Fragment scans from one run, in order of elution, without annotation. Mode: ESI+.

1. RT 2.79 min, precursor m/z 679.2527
365.1357:100 | 337.1044:52 | 366.1399:19 | 338.1076:10 | 367.1440:4
391.0863:2

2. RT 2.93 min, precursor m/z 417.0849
216.1230:100 | 159.0647:25 | 123.1159:17 | 217.1264:14 | 102.0903:8
115.0385:7 | 242.1395:7 | 149.0603:6 | 105.0333:5 | 176.0908:4

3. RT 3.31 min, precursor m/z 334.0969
149.0596:100 | 105.0334:34 | 150.0631:11 | 215.0210:9 | 179.0008:5
197.0112:3 | 149.0144:2

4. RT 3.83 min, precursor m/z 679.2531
365.1358:100 | 337.1043:49 | 366.1390:21 | 338.1091:13 | 339.1132:2
365.0542:2

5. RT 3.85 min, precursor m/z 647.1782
337.1047:100 | 333.0626:83 | 334.0655:26 | 338.1080:17 | 335.0608:11

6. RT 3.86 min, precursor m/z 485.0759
385.0483:100 | 311.0807:56 | 156.0756:22 | 367.0376:17 | 156.0111:14
108.0435:10 | 386.0556:10 | 349.0291:7 | 370.0221:7 | 403.0587:6

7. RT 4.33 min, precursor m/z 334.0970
149.0598:100 | 105.0335:39 | 150.0631:11 | 215.0227:8 | 197.0138:7
179.0048:4 | 106.0362:3 | 169.0192:2

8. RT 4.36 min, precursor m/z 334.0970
149.0593:100 | 105.0334:30 | 150.0627:15 | 215.0230:9 | 197.0130:5
106.0358:3 | 179.0008:3

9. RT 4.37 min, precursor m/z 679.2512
365.1362:100 | 337.1042:54 | 366.1387:22 | 338.1075:11 | 367.1427:3
365.0769:3

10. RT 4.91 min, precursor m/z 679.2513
365.1353:100 | 337.1043:51 | 366.1389:21 | 338.1081:10 | 367.1407:2
391.0864:2

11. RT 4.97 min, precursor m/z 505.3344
505.3326:100 | 391.0875:19 | 285.0650:10 | 197.0119:8 | 373.0708:8
149.0568:7 | 435.0863:6 | 434.0660:6 | 348.1135:5 | 215.0218:5

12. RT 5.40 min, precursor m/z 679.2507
365.1357:100 | 337.1042:50 | 366.1395:21 | 338.1084:11 | 367.1414:4

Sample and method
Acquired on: maXis
Run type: blank
Method: C18 RP-UPLC maXis Impact positive mode
Tags: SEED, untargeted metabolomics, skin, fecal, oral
